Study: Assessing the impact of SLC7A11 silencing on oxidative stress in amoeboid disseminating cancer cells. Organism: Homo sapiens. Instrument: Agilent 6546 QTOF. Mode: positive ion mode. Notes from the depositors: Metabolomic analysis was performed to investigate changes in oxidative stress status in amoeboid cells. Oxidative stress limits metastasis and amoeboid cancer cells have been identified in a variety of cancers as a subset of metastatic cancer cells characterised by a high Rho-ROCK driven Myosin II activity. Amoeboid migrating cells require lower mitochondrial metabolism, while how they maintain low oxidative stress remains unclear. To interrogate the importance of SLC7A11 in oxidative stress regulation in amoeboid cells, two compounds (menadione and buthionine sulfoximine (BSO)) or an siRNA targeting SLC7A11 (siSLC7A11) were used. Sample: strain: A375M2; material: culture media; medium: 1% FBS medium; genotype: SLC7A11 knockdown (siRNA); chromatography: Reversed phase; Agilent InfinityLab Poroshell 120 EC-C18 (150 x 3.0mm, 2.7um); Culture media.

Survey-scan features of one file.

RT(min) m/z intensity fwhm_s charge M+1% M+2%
7.30 241.116 9.8e5 14 1 13 -
7.30 366.076 8.0e5 5 1 13 10
7.30 299.119 4.4e5 6 1 13 2
7.30 245.057 1.3e5 6 1 10 -
7.30 130.049 1.3e5 16 - - -
7.30 199.052 9.6e4 6 1 13 7
7.30 277.137 7.8e4 6 1 16 -
7.30 197.126 7.7e4 6 1 13 -
7.30 167.080 6.8e4 14 - - -
7.30 231.132 5.0e4 5 1 10 -
7.30 213.121 4.8e4 14 - - -
7.33 263.134 9.9e4 6 - - -
7.36 181.096 1.3e6 7 1 10 1
7.36 171.111 3.4e5 16 1 10 -
7.36 183.111 1.4e5 6 1 9 -
7.36 459.020 9.5e4 7 - - -
7.36 155.080 5.3e4 21 - - -
7.38 218.137 1.3e5 5 1 12 -
7.40 294.103 1.1e5 6 1 15 -
7.40 313.080 1.1e5 11 - - -
7.41 285.079 1.4e5 10 1 16 2
7.41 204.038 7.1e4 10 1 9 -
7.41 503.207 6.5e4 13 1 31 8
7.43 263.098 3.4e6 14 1 13 2
7.43 195.142 2.2e5 12 - - -
7.46 209.090 6.1e5 6 1 11 2
7.46 227.101 4.6e5 21 - - -
7.46 230.046 2.3e5 8 1 12 5
7.46 255.095 1.7e5 7 1 17 4
7.46 273.106 1.6e5 6 1 15 4
7.46 247.072 1.4e5 9 1 13 6
7.46 201.067 1.3e5 8 1 11 -
7.46 158.026 8.9e4 9 1 12 6
7.46 156.064 6.4e4 6 - - -
7.46 212.036 5.4e4 8 1 12 -
7.46 487.015 5.1e4 6 1 14 -
7.48 376.145 1.2e6 7 1 19 3
7.48 354.163 4.7e5 8 1 20 3
7.48 295.087 2.6e5 5 1 14 -
7.48 423.097 1.2e5 7 1 18 12
7.48 729.300 9.6e4 5 1 36 11
7.48 265.090 5.7e4 4 1 14 -
7.50 322.135 4.1e5 4 1 16 3
7.50 300.153 5.9e4 5 1 21 -
7.51 169.095 5.5e4 7 1 11 -
7.53 209.126 1.5e5 6 1 16 -
7.53 214.916 1.3e5 32 1 2 -
7.53 265.127 9.5e4 6 1 13 4
7.53 183.111 7.0e4 15 1 14 -
7.55 196.906 9.5e4 29 - - -
7.55 118.919 6.0e4 26 - - -
7.56 279.088 7.0e4 5 1 19 -
7.58 160.074 1.0e6 5 1 12 1
7.58 130.064 2.1e5 5 1 12 -
7.58 257.054 1.0e5 10 1 10 7
7.58 198.072 7.8e4 6 - - -
7.58 132.079 7.6e4 5 1 12 -
7.61 328.098 8.7e5 6 1 15 3
7.61 360.123 9.4e4 9 1 14 5
7.61 276.142 9.3e4 5 1 16 -
7.65 295.124 2.6e5 9 1 15 2
7.65 200.090 7.9e4 9 1 12 -
7.66 158.959 6.1e4 25 - - -
7.68 229.153 4.9e4 11 - - -
7.70 255.132 1.3e5 7 1 15 -
7.70 324.153 7.8e4 7 1 19 -
7.70 273.142 6.4e4 9 1 17 -
7.70 611.114 6.2e4 8 1 21 6
7.71 397.205 9.4e6 7 1 22 4
7.71 419.187 3.6e6 7 1 23 3
7.71 209.127 2.5e6 7 1 13 1
7.71 815.384 2.4e5 5 1 40 12
7.71 435.159 1.3e5 7 1 23 11
7.71 837.366 8.9e4 6 1 44 12
7.71 441.168 8.1e4 8 1 25 7
7.71 351.200 7.9e4 7 1 22 -
7.71 793.402 6.4e4 5 1 49 10
7.71 398.312 6.0e4 4 - - -
7.71 120.043 5.0e4 5 - - -
7.71 136.074 4.8e4 7 1 10 -
7.75 433.166 5.3e4 6 1 23 -
7.78 552.138 2.8e5 5 1 25 12
7.80 195.111 4.1e6 9 1 12 1
7.80 263.098 1.4e6 7 1 13 2
7.80 241.116 9.8e5 8 1 12 2
7.80 264.143 2.4e5 4 1 14 -
7.80 213.121 6.7e4 9 1 13 -
7.80 142.085 6.4e4 9 1 8 -
7.80 167.080 4.9e4 8 - - -
7.85 285.080 1.0e5 8 - - -
7.85 137.044 4.8e4 8 - - -
7.86 166.085 5.9e5 11 1 11 -
7.86 149.058 7.5e4 12 - - -
7.86 429.230 6.5e4 13 1 26 -
7.86 122.086 6.0e4 12 1 5 -
7.86 444.140 5.0e4 6 1 23 -
7.90 118.064 1.2e5 12 - - -
7.91 552.138 1.7e5 7 1 26 10
7.91 383.189 9.0e4 5 1 21 -
7.91 574.119 8.8e4 5 1 26 14
